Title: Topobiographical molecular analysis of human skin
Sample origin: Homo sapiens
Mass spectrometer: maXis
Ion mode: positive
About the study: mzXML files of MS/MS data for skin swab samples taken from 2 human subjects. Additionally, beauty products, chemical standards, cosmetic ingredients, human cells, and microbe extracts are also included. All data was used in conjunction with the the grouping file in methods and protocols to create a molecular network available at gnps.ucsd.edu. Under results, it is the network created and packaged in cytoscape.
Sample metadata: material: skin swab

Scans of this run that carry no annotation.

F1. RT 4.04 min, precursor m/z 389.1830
ProductMz  int
389.178  999
155.068  234
217.106  169
261.132  133
111.044  124
354.267  114
387.144  107
113.056  94
345.155  94
149.028  85
179.088  85
202.143  81
245.062  81
154.092  78
245.140  78
263.094  78
275.997  78
344.099  78
374.224  78
109.065  75
352.228  75
163.112  72
173.082  72
236.079  72
119.083  68
137.055  68
142.079  68
161.099  68

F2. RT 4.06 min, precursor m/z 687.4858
ProductMz  int
326.231  999
344.242  946
240.159  338
327.233  254
345.244  184
260.148  179
251.199  163
308.222  157
346.252  135
328.242  123
233.189  116
214.142  100
687.480  100
121.099  94
109.100  72
215.182  66
258.171  62
139.113  60
147.115  57
135.115  56
97.100  51
343.148  51
342.221  50
310.240  48
148.119  46
242.139  46
362.260  46
163.150  44

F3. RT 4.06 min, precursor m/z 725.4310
ProductMz  int
382.191  999
725.426  896
270.136  659
252.126  498
288.144  323
320.191  227
286.132  223
278.101  213
383.192  175
296.112  165
250.111  151
400.198  137
93.067  130
224.094  130
494.539  130
366.230  124
360.211  120
272.117  117
338.197  117
342.192  113
191.060  106
286.984  106
314.127  106
252.092  103
260.109  103
384.217  103
458.757  103
483.128  103

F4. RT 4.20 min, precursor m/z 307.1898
ProductMz  int
307.188  999
245.158  77
291.191  75
289.177  62
270.139  60
259.095  53
96.091  47
109.100  43
155.105  43
249.142  43
193.124  41
289.221  41
290.897  41
239.120  40
271.202  40
115.056  38
137.025  38
158.118  38
209.108  38
121.067  36
147.097  36
152.089  36
253.126  36
273.147  36
290.197  34
305.166  32
291.165  30

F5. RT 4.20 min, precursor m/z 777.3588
ProductMz  int
777.353  999
259.080  101
131.084  92
691.427  87
157.097  81
555.330  81
494.756  78
196.117  76
273.186  76
319.208  76
245.118  73
352.216  73
391.287  73
228.153  70
337.201  70
495.548  70
139.074  67
148.121  67
151.037  67
153.089  67
173.063  67
211.108  67
361.681  67
769.761  67
231.130  64
329.202  64
634.705  64
151.076  62

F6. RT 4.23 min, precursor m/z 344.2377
ProductMz  int
251.199  999
326.232  457
163.075  409
308.218  381
233.187  374
252.203  321
135.116  286
105.030  228
215.178  198
327.232  173
139.113  166
155.106  153
169.118  138
141.088  133
214.144  120
281.226  120
105.070  110
309.223  110
153.128  108
212.128  108
205.196  105
113.094  103
269.211  103
99.080  98
133.102  98
151.147  98
167.109  98
119.081  93

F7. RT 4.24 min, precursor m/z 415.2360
ProductMz  int
415.230  999
227.127  230
397.218  157
189.111  117
125.097  113
171.100  102
228.132  62
381.269  62
379.258  59
190.114  54
259.096  51
398.226  46
193.136  43
130.048  42
153.090  42
163.110  42
399.232  42
207.140  40
107.083  39
187.148  39
206.120  39
260.110  39
209.163  37
279.147  37
368.210  37
134.104  36
262.099  36
135.117  34

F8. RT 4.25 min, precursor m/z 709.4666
ProductMz  int
366.224  999
367.227  260
707.377  107
611.982  90
365.883  73
149.096  71
146.103  64
301.097  64
309.198  64
177.114  62
207.813  62
344.238  62
365.220  62
219.141  59
245.074  59
251.200  59
128.065  57
187.118  57
222.141  57
226.133  57
214.088  54
263.117  54
546.185  54
625.334  54
119.085  52
134.035  52
143.084  52
281.090  52

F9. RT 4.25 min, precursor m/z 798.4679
ProductMz  int
455.224  999
366.223  883
456.225  631
267.117  164
561.405  118
367.227  115
285.120  107
415.234  107
457.217  99
345.247  97
328.251  81
211.099  78
346.247  75
234.180  67
345.728  67
103.048  64
123.075  64
143.050  64
355.163  64
398.152  64
603.385  64
688.758  64
125.057  62
253.215  62
263.075  62
313.212  62
790.932  62
161.122  59

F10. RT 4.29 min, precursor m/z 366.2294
ProductMz  int
364.210  999
222.154  227
225.195  219
121.061  203
153.052  203
323.230  203
221.112  195
170.063  187
349.270  187
133.065  179
224.129  179
231.102  179
357.252  179
108.087  170
349.226  170
220.134  162
281.146  162
292.122  162
346.245  162
213.136  154
215.043  154
237.110  154
295.134  154
309.199  154
364.257  154
163.110  146
350.225  122

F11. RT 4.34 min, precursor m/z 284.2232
ProductMz  int
251.198  999
269.206  239
109.099  222
121.097  170
233.189  166
123.120  162
95.087  154
237.106  129
191.184  121
215.177  121
260.125  117
207.135  105
262.073  97
149.136  93
258.075  93
98.973  89
135.115  89
141.090  89
158.003  89
159.084  89
189.109  89
221.183  89
240.135  89
103.078  85
113.096  85
115.077  85
119.087  85
139.107  85

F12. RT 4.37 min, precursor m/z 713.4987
ProductMz  int
368.241  999
369.244  258
710.391  115
358.221  106
322.195  100
711.361  91
346.257  85
149.100  82
131.086  79
165.022  76
165.109  76
294.086  76
370.214  76
384.201  76
514.987  76
244.182  73
370.251  73
105.072  70
349.166  70
381.241  70
383.099  70
135.077  67
145.028  67
159.117  67
261.221  67
265.123  67
284.067  67
408.196  67

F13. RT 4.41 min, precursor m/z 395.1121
ProductMz  int
395.107  999
338.139  151
380.071  143
393.227  139
392.235  123
393.249  115
294.175  111
106.038  96
157.025  92
211.131  92
243.136  88
359.238  88
237.079  84
351.115  84
105.027  80
147.080  80
226.109  80
290.124  80
293.204  80
312.026  80
358.150  80
109.062  76
333.134  76
353.160  76
369.187  76
149.089  72
360.253  68
361.230  64

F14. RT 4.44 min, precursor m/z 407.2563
ProductMz  int
405.219  999
121.039  869
139.052  826
265.149  630
354.260  521
229.145  500
249.159  500
193.089  478
245.183  478
405.721  478
190.108  456
204.147  456
285.148  456
205.208  434
227.127  434
312.157  434
327.174  434
141.110  413
181.049  413
211.134  413
257.038  413
271.228  413
383.230  391
233.130  369
369.123  326
189.123  304
353.216  304
387.229  282

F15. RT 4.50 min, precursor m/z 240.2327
ProductMz  int
240.229  999
163.074  369
164.077  162
105.031  135
183.172  132
125.096  125
157.067  102
139.053  92
161.140  92
119.050  79
203.105  76
137.062  73
228.129  73
109.094  69
171.099  69
201.203  69
222.109  69
223.165  69
176.985  66
179.112  63
199.161  63
184.175  59
201.108  53

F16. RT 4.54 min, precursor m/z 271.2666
ProductMz  int
240.231  999
241.233  231
254.243  114
251.200  105
252.219  86
215.174  76
135.114  73
205.065  73
211.073  73
123.119  70
149.059  70
233.156  70
269.140  70
167.069  67
226.214  67
227.193  67
242.241  67
247.214  67
123.082  63
253.177  63
255.245  63
179.101  60
196.103  60
215.078  60
237.144  60
269.205  44

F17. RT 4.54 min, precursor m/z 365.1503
ProductMz  int
243.097  999
348.256  899
138.987  774
333.167  649
270.083  574
201.161  550
322.216  550
230.109  524
264.088  524
159.115  500
307.192  500
323.191  500
363.209  500
335.206  475
301.127  425
319.145  425
363.176  325

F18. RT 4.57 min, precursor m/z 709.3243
ProductMz  int
307.186  999
365.275  353
240.230  281
707.568  281
308.192  188
366.280  177
307.267  142
309.201  142
425.117  142
329.873  90
381.249  90
386.898  87
241.238  84
310.196  84
500.820  84
651.712  84
323.262  81
446.231  75
391.202  72
399.232  72
126.047  70
333.247  70
436.208  70
188.104  67
229.075  67
308.276  67
324.275  67
343.298  67

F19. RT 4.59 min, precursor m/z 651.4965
ProductMz  int
365.276  999
366.280  203
365.138  182
309.201  178
240.235  160
366.224  118
307.272  114
262.212  89
310.206  72
649.425  62
269.212  58
365.186  54
393.210  54
575.063  50
541.794  48
95.047  46
95.082  46
129.068  46
215.125  46
241.233  46
351.120  46
574.310  46
263.104  42
299.894  42
368.233  42
557.262  42
119.080  41
203.080  41

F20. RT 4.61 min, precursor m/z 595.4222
ProductMz  int
309.199  999
307.188  300
310.205  200
133.084  172
592.367  144
177.112  128
379.194  108
210.115  104
593.329  104
379.260  100
394.155  100
319.143  96
409.691  96
117.073  92
147.080  92
197.009  92
348.112  92
223.106  88
363.176  88
207.063  84
122.100  80
231.105  80
357.061  80
435.236  80
445.207  80
593.367  80
123.075  76
216.085  76

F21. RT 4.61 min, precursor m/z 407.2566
ProductMz  int
407.253  999
139.050  211
405.224  140
341.056  113
365.149  105
405.145  105
331.131  101
107.086  94
241.071  90
344.221  86
93.044  82
145.066  82
160.991  82
215.183  82
277.104  82
367.192  82
123.038  78
161.130  78
221.079  78
243.058  78
287.196  78
290.185  78
121.042  74
167.097  74
193.080  74
213.109  74
327.257  74
347.167  74

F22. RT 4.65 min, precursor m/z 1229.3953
ProductMz  int
425.118  999
827.249  544
426.120  250
410.092  216
395.073  190
828.249  175
829.252  83
396.080  57
427.125  46
830.257  33
411.098  30
428.123  21

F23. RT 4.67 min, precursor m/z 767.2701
ProductMz  int
425.118  999
365.097  968
365.133  677
395.069  408
335.057  311
426.123  233
366.098  206
97.064  163
366.141  144
410.089  117
602.374  105
125.059  101
219.097  101
763.468  101
427.223  93
510.260  93
124.080  89
190.119  89
604.337  89
185.091  86
215.066  86
566.072  86
93.065  82
129.064  82
141.088  82
286.960  82
366.234  82
371.130  82

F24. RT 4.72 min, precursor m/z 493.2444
ProductMz  int
493.240  999
151.075  91
119.050  78
460.334  78
491.290  78
99.050  75
105.067  75
457.263  75
153.093  72
289.258  72
453.195  72
152.116  69
191.099  69
476.313  69
244.172  65
336.186  65
177.162  62
189.095  62
232.122  62
259.203  62
459.315  62
455.261  55
491.256  52

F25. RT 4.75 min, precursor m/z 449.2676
ProductMz  int
431.247  999
432.274  946
263.982  841
209.099  789
167.037  710
295.154  684
301.169  684
410.698  658
115.041  631
412.307  631
198.026  605
227.124  605
288.089  605
139.050  552
237.156  552
297.146  552
310.210  552
311.174  552
317.218  552
365.139  552
420.788  552
435.216  552
446.751  552
141.093  526
193.124  526
197.115  526
269.130  526
397.236  526

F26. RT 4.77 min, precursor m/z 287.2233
ProductMz  int
251.200  999
121.098  545
135.114  509
252.205  390
107.079  381
137.094  354
285.279  354
109.104  345
139.106  300
121.063  272
131.083  254
115.032  245
245.093  236
103.075  227
106.082  227
117.071  227
147.119  218
236.107  209
265.246  209
268.253  209
131.106  200
235.207  200
105.069  191
178.166  191
215.177  191
240.226  191
153.126  182
177.156  182

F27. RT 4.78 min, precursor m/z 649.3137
ProductMz  int
649.305  999
155.070  250
111.044  98
173.079  51
605.279  48
217.107  42
113.060  37
156.072  36
127.075  30
337.103  27
137.059  23
365.136  21
101.058  21
433.207  17
606.289  17
631.353  17
309.200  16
130.057  15
344.122  13
366.220  13
439.949  13
585.195  13
193.086  13
233.192  13
332.203  13
255.084  12
385.668  12
561.250  12

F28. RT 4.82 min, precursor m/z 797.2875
ProductMz  int
365.135  999
455.129  506
456.137  259
367.133  243
366.135  222
426.092  156
364.212  148
548.315  127
457.128  111
745.014  111
425.080  103
361.198  99
234.138  95
440.107  95
211.151  90
711.409  90
141.069  86
235.079  86
409.088  86
793.797  86
135.080  82
367.242  82
480.789  82
538.310  82
754.874  82
773.489  82
129.064  78
185.098  78

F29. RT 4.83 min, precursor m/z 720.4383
ProductMz  int
433.149  999
288.289  849
403.100  390
289.291  254
434.150  236
404.106  90
435.155  87
270.281  71
345.054  49
718.908  49
668.595  47
569.062  46
717.321  46
455.133  43
171.139  42
287.773  42
385.088  42
716.318  40
587.343  39
357.094  37
373.721  36
106.086  35
361.215  35
387.099  35
190.122  33
199.127  33
436.263  33
402.201  32

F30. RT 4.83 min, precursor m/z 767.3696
ProductMz  int
335.218  999
337.104  919
455.131  545
456.134  211
338.106  160
336.221  148
425.082  134
331.180  128
765.444  88
333.178  86
491.758  83
335.265  71
426.090  71
763.953  68
296.177  66
334.210  66
345.151  66
555.827  66
283.152  63
324.218  63
457.126  63
693.222  63
160.084  60
281.253  60
288.281  60
337.223  60
393.220  60
397.087  60

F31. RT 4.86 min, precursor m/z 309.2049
ProductMz  int
309.203  999
307.187  952
291.194  68
193.008  64
217.039  64
261.179  59
293.207  58
235.206  56
147.119  54
294.216  53
125.095  49
155.111  47
275.198  47
105.033  42
257.186  42
148.066  41
242.089  41
91.055  39
230.106  39
149.093  37
287.092  37
159.120  36
193.158  36
213.077  36
276.195  36
131.086  34
143.083  34
148.116  34

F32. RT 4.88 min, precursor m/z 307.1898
ProductMz  int
305.286  999
245.067  385
230.103  371
153.086  357
236.153  342
243.179  342
248.121  328
129.066  314
171.120  314
193.155  314
291.187  314
305.203  314
177.090  300
194.120  300
271.223  300
289.182  300
301.100  300
105.029  285
203.131  285
210.978  285
225.222  285
251.121  285
252.196  285
276.072  285
123.084  271
162.128  271
261.134  271
116.115  257

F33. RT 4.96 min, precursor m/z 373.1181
ProductMz  int
343.073  999
183.028  729
325.070  666
299.052  618
133.067  602
184.041  602
141.095  523
358.102  523
271.060  507
326.060  507
327.063  507
229.051  460
300.056  460
369.121  460
167.004  412
193.011  381
264.130  381
321.208  381
334.195  381
371.272  381
214.105  365
224.042  365
268.266  365
338.198  365
97.035  349
134.062  349
135.045  349
163.071  349

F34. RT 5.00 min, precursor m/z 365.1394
ProductMz  int
365.135  999
348.251  382
349.251  157
293.122  57
328.229  57
259.219  55
220.137  50
349.337  50
350.250  50
119.063  48
105.069  46
137.062  46
205.190  46
353.908  46
203.173  44
237.039  44
275.207  44
178.998  42
187.126  42
213.161  42
273.097  42
117.966  40
147.056  40
195.121  40
210.111  40
304.275  40
329.249  40
363.205  38

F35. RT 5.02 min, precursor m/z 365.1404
ProductMz  int
363.204  999
153.093  322
243.103  322
348.317  290
179.943  269
117.910  236
150.002  236
285.164  236
133.104  226
241.079  226
107.084  215
168.927  215
267.121  215
289.200  215
315.195  215
319.157  215
338.893  215
344.055  215
348.253  215
195.124  204
251.052  204
251.162  204
349.246  193

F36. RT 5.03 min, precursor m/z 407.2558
ProductMz  int
407.252  999
121.039  359
389.241  346
233.150  136
405.224  113
390.247  103
405.267  97
209.160  94
93.042  81
337.712  78
345.166  78
195.102  74
207.135  74
155.110  71
323.227  71
355.286  71
107.045  68
182.075  68
404.289  68
151.073  65
183.021  65
238.186  65
324.168  65
341.100  65
121.098  61
229.064  61
295.148  61
296.091  61

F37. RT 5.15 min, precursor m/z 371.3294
ProductMz  int
268.263  999
269.266  207
356.210  111
371.325  87
254.248  33
357.214  25

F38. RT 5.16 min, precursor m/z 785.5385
ProductMz  int
268.262  999
371.325  637
372.328  209
269.265  167
373.328  27
270.268  23

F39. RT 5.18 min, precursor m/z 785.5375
ProductMz  int
268.262  999
371.325  842
269.265  177
372.327  175
373.327  50
211.204  31
437.193  26

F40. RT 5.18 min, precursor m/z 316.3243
ProductMz  int
149.062  999
279.231  510
278.221  446
106.085  404
263.236  319
183.134  308
150.139  298
105.038  276
121.098  244
185.116  244
218.118  234
297.249  234
238.112  223
125.095  212
147.114  212
167.141  212
269.264  212
163.112  202
221.117  202
245.031  202
296.227  202
150.066  191
243.206  191

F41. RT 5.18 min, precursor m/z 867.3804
ProductMz  int
453.165  999
454.169  268
455.161  128
437.193  74
438.197  72
453.246  62
453.390  62
439.203  54
257.124  52
217.138  51
453.045  51
197.129  49
221.141  49
303.170  47
305.195  45
116.983  43
305.042  43
454.115  43
251.140  41
402.057  41
414.219  41
477.959  41
105.069  39
185.092  39
193.121  39
313.324  39
325.088  39
452.252  39

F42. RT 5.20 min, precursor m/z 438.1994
ProductMz  int
435.284  999
438.196  716
436.290  445
243.207  271
420.234  271
199.169  260
377.222  260
417.266  260
300.156  250
121.037  239
122.033  239
133.086  239
417.296  239
201.009  228
385.227  217
221.011  206
225.148  206
241.168  206
311.107  206
399.170  195
423.276  185
418.278  141

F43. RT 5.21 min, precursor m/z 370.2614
ProductMz  int
268.261  999
269.265  214
356.214  111
270.263  81
296.232  81
340.172  77
277.212  75
320.146  71
279.232  60
320.655  60
268.189  58
221.070  56
111.044  53
335.232  53
353.261  53
249.225  51
205.091  49
237.135  49
200.124  47
304.692  47
327.113  47
121.063  45
251.140  45
312.178  45
337.263  45
169.097  43
227.127  43
261.224  43

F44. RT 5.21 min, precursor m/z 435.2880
ProductMz  int
435.284  999
417.274  241
121.039  212
122.042  81
107.083  76
418.274  64
183.101  59
227.061  59
399.258  59
91.053  57
120.072  57
135.074  57
172.023  57
277.220  52
201.079  49
285.282  47
334.141  47
350.003  47
402.269  47
433.136  39
416.222  37
433.228  37
433.293  34

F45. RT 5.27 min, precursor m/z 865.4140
ProductMz  int
865.406  999
155.069  492
217.107  126
173.078  107
111.045  54
822.394  42
237.962  36
151.110  35
369.214  35
649.147  35
342.972  33
434.212  33
119.044  32
127.075  32
261.132  32
279.040  32
385.157  32
478.246  32
625.836  32
156.073  31
239.083  31
495.318  31
693.996  31
749.770  31
857.047  31
143.074  29
203.057  29
203.097  29

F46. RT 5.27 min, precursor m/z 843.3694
ProductMz  int
843.362  999
840.412  120
841.348  116
361.209  90
642.835  90
697.302  90
211.065  86
171.112  83
411.218  83
528.155  83
201.133  79
205.117  79
259.072  79
335.214  79
341.120  79
526.151  79
629.352  79
750.576  79
135.117  75
155.078  75
219.135  75
224.108  75
308.151  75
423.194  75
821.841  75
841.429  75
141.067  71
293.163  71

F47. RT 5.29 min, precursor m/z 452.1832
ProductMz  int
452.178  999
251.079  276
155.068  260
273.063  207
361.137  171
111.041  138
261.169  114
375.841  106
449.332  102
450.241  102
306.203  97
173.128  93
194.071  93
444.704  93
155.108  89
179.149  89
316.157  89
368.133  89
411.194  89
207.132  85
258.938  85
261.135  85
322.113  85
346.149  85
217.159  81
361.111  81
373.221  81
404.741  81

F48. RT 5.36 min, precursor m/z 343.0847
ProductMz  int
105.032  999
149.058  722
343.081  652
267.017  295
163.074  284
283.027  248
150.063  193
150.983  183
265.011  172
195.009  159
214.989  157
106.035  149
341.079  112
269.011  110
176.999  94
266.014  94
281.033  91
325.200  89
250.979  86
220.985  81
242.997  81
194.968  76
205.983  76
285.028  70
209.062  68
234.993  68
236.997  68
208.970  65

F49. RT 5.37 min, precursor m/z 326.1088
ProductMz  int
326.105  999
149.058  528
285.277  351
105.032  271
263.241  134
286.284  117
303.288  117
309.269  117
235.206  114
121.102  90
139.118  90
281.255  87
124.116  84
311.212  84
210.193  80
308.190  80
227.163  77
267.267  77
150.066  74
199.043  74
285.695  74
324.239  74
253.012  70
265.091  70
309.168  70
324.325  70
135.082  67
217.129  67

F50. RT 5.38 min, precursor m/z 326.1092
ProductMz  int
326.107  999
285.277  690
149.059  408
105.032  278
267.271  200
308.257  125
286.279  121
150.063  114
174.993  106
156.075  98
235.204  98
181.124  94
268.266  94
153.127  90
225.063  90
304.282  90
195.052  86
270.067  86
105.068  82
111.075  82
216.182  82
223.064  82
237.214  82
308.074  82
309.214  82
202.061  78
247.255  78
303.288  78

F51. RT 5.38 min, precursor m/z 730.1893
ProductMz  int
434.073  999
416.063  541
149.058  441
417.064  254
160.995  162
419.252  154
435.078  137
267.050  133
197.010  125
727.953  125
568.749  121
415.213  117
698.313  108
310.182  104
414.150  104
505.583  104
139.076  100
177.106  100
180.002  100
225.019  100
309.056  96
561.739  96
580.334  96
730.190  96
150.059  92
249.995  92
259.088  92
295.695  92
